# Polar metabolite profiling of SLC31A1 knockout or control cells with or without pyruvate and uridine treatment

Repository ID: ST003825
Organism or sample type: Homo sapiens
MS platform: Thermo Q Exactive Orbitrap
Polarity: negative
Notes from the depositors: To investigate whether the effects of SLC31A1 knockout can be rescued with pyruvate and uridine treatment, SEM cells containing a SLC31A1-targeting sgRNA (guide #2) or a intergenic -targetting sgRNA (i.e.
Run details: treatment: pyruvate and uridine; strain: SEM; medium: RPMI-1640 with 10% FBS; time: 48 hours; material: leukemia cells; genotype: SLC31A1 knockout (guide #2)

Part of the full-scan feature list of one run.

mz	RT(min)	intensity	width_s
94.981	0.10	2.7e6	14
94.981	0.62	2.8e6	23
94.981	0.89	2.7e6	12
94.981	1.29	2.8e6	17
94.981	1.42	3.0e6	11
885.556	1.50	3.4e6	9
283.264	1.54	8.4e6	9
379.007	1.55	8.4e7	9
333.014	1.55	1.1e7	10
255.233	1.55	1.0e7	10
306.986	1.55	7.9e6	11
350.976	1.55	5.1e6	9
332.006	1.55	1.8e6	11
242.013	1.57	4.6e6	10
422.997	1.57	9.2e7	9
226.018	1.57	3.1e7	11
153.997	1.57	2.4e7	38
847.007	1.57	2.8e6	9
152.989	1.57	2.1e6	37
374.246	1.60	2.3e6	9
293.176	1.62	1.6e6	9
820.576	1.67	1.6e6	46
94.981	1.77	3.1e6	15
547.963	1.84	2.4e6	17
192.049	1.99	2.2e6	27
157.123	1.99	2.0e6	31
346.051	2.09	3.4e6	25
302.061	2.09	1.7e6	25
94.981	2.14	3.3e6	21
646.988	2.18	2.9e6	19
129.056	2.19	1.7e6	4
155.986	2.24	8.2e6	12
94.981	2.24	3.1e6	6
161.036	2.24	2.6e6	10
135.056	2.29	1.1e8	15
165.067	2.29	6.5e6	24
237.052	2.29	5.3e6	6
121.041	2.29	3.4e6	4
461.041	2.29	2.6e6	11
149.036	2.29	2.2e6	31
151.051	2.29	1.8e6	10
170.001	2.44	3.3e6	4
171.999	2.49	1.7e6	18
222.982	2.56	1.4e7	57
446.971	2.56	1.3e7	55
169.992	2.56	7.0e6	46
150.002	2.56	5.8e6	73
364.061	2.56	1.8e6	31
178.992	2.66	6.0e7	77
148.994	2.66	5.2e7	83
147.020	2.66	2.9e6	76
150.990	2.66	2.4e6	83
180.988	2.71	2.8e6	76
161.989	2.71	1.9e6	71
94.981	2.89	3.3e6	40
154.963	2.91	6.9e6	6
149.998	2.91	3.9e6	80
164.989	2.91	3.7e6	161
458.909	2.94	1.6e7	28
193.008	2.94	1.4e7	194
410.960	2.94	7.9e6	19
122.007	2.94	3.6e6	73
381.970	2.94	3.2e6	30
319.970	2.96	1.8e6	25
110.991	3.01	2.2e6	9
170.010	3.04	4.0e6	22
120.999	3.06	1.4e7	85
124.994	3.06	2.7e6	7
94.981	3.09	3.4e6	19
169.992	3.14	7.5e6	13
110.991	3.14	3.7e6	7
274.984	3.16	1.8e6	28
428.933	3.16	1.6e7	34
365.975	3.16	7.9e6	30
338.958	3.16	6.9e6	31
124.994	3.21	4.1e6	9
185.964	3.21	3.9e6	62
426.938	3.23	1.4e8	34
292.964	3.23	9.4e6	44
822.914	3.23	4.0e6	69
156.959	3.23	2.2e6	65
135.056	3.26	9.5e6	18
228.951	3.31	8.0e6	53
153.993	3.31	5.2e6	15
394.987	3.31	2.3e6	7
129.019	3.33	1.6e7	10
395.008	3.35	2.8e6	7
111.009	3.36	2.0e6	16
101.024	3.36	2.0e6	15
154.963	3.38	2.5e7	71
394.924	3.40	3.5e6	3
258.010	3.40	2.6e6	6
382.947	3.42	2.5e6	54
395.020	3.45	4.5e6	14
126.968	3.45	1.1e7	65
394.987	3.45	3.9e6	7
258.095	3.45	2.5e6	6
155.966	3.45	2.2e6	54
258.010	3.47	3.6e6	6
184.961	3.48	5.9e7	68
257.963	3.48	3.3e6	13
153.067	3.48	2.1e6	28
289.954	3.50	2.4e6	47
186.957	3.50	5.3e6	62
257.874	3.50	3.2e6	11
123.056	3.50	2.2e6	41
197.481	3.53	1.7e6	7
110.991	3.55	2.2e7	18
106.996	3.55	3.3e6	12
257.945	3.57	2.0e6	11
138.986	3.58	2.1e8	16
153.988	3.58	1.8e6	16
142.963	3.60	1.6e6	49
394.753	3.62	2.5e6	15
106.996	3.65	4.2e6	6
258.010	3.67	6.1e6	21
140.982	3.67	1.0e7	22
138.968	3.70	1.8e6	26
395.020	3.72	6.2e6	16
395.008	3.72	4.5e6	8
394.882	3.72	2.0e6	12
112.987	3.75	2.1e6	37
258.999	3.75	1.6e6	6
257.945	3.77	2.3e6	7
394.987	3.77	6.4e6	7
395.170	3.77	2.9e6	13
352.981	3.77	2.2e6	22
111.994	3.77	1.7e6	27
189.979	3.77	1.6e6	12
168.046	3.77	1.5e6	16
153.067	3.80	1.8e6	18
234.985	3.80	1.6e6	15
258.018	3.82	2.6e6	19
153.993	3.82	9.2e6	4
307.023	3.84	1.9e6	7
110.991	3.85	2.7e7	18
189.992	3.85	2.0e6	25
175.486	3.87	2.2e6	27
184.023	3.87	2.0e6	31
153.988	3.87	2.0e6	13
257.938	3.87	1.9e6	19
258.095	3.90	4.4e6	14
94.996	3.90	4.1e6	59
259.970	3.90	3.0e6	29
138.968	3.90	1.8e6	12
257.945	3.92	3.1e6	8
110.991	3.92	2.7e7	7
395.179	3.92	2.8e6	8
200.983	3.92	1.6e6	12
258.027	3.94	2.0e6	15
395.051	3.94	1.9e6	9
153.993	3.95	1.0e7	7
212.018	3.95	2.4e6	13
229.016	3.95	1.6e6	18
257.868	3.97	4.4e6	5
394.750	3.97	2.2e6	12
258.010	3.99	6.7e6	15
164.018	3.99	3.9e6	83
142.963	3.99	1.5e6	7
153.993	4.02	1.1e7	4
87.996	4.02	2.1e6	10
198.014	4.02	1.8e6	7
154.996	4.04	2.5e6	38
258.018	4.06	3.1e6	6
277.991	4.06	2.4e6	6
197.977	4.07	3.0e6	9
395.035	4.09	3.4e6	9
153.988	4.09	2.3e6	10
154.003	4.09	2.1e6	9
395.008	4.11	6.3e6	9
307.023	4.11	2.2e6	9
124.994	4.12	1.1e7	126
153.993	4.12	9.5e6	6
123.994	4.12	4.5e6	78
258.096	4.12	3.7e6	5
87.996	4.12	2.7e6	6
212.018	4.12	2.6e6	22
179.996	4.12	1.7e6	7
258.018	4.14	2.8e6	13
188.984	4.17	1.9e6	15
307.004	4.19	3.0e6	6
138.991	4.19	2.4e6	32
201.002	4.19	1.6e6	13
110.991	4.22	3.2e7	18
106.996	4.22	5.9e6	28
154.996	4.22	3.5e6	19
262.988	4.22	3.3e6	32
200.013	4.22	2.7e6	27
202.014	4.22	1.5e6	9
257.954	4.23	8.8e6	23
140.982	4.24	1.6e7	81
307.015	4.26	1.6e6	6
168.984	4.26	5.3e6	112
277.995	4.26	4.2e6	46
258.999	4.26	2.1e6	28
257.868	4.29	4.2e6	5
352.981	4.29	2.8e6	84
87.996	4.29	2.5e6	10
138.992	4.29	2.1e6	7
196.979	4.31	2.1e7	114
